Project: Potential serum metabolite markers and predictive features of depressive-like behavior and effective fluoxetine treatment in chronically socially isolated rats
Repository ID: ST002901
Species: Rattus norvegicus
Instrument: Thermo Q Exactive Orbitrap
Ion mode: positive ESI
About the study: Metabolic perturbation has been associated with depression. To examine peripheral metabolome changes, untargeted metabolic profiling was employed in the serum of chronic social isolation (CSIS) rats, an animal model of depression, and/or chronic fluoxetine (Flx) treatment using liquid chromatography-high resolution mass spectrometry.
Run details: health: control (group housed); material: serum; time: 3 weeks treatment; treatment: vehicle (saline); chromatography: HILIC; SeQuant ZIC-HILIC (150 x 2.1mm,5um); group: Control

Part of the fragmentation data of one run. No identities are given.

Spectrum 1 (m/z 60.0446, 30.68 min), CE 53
strong (>30%): 52.8134

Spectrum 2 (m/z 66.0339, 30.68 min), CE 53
strong (>30%): 66.0342
medium (5-30%): 54.9684

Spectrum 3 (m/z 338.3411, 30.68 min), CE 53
strong (>30%): 67.0303 78.0364 85.9032 91.9505

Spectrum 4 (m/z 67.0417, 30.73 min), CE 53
strong (>30%): 60.5929

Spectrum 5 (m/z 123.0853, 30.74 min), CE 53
strong (>30%): 123.0863
medium (5-30%): 80.0500 92.0148 95.0684

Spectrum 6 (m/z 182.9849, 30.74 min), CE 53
strong (>30%): 51.3168 51.8097 59.9307 59.9788 60.7444 69.3115 70.0543 74.5537 80.5690

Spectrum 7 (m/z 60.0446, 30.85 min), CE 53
strong (>30%): 60.0449
weak (<5%): 55.6016

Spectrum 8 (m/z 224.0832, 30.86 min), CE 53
strong (>30%): 56.9427 72.9374 113.9640
medium (5-30%): 55.9349 78.9282 90.9481 91.9500 125.0156 131.9751 141.9588 154.9903 159.9697 185.8811

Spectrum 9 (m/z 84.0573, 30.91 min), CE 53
strong (>30%): 52.6095 56.0499 56.2402 80.2248

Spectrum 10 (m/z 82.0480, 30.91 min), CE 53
strong (>30%): 57.7567

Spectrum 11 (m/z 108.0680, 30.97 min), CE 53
strong (>30%): 65.0851 80.9476 91.9540

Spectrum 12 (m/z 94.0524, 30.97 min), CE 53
strong (>30%): 57.4978 59.3902 73.0072 73.5831 91.5006
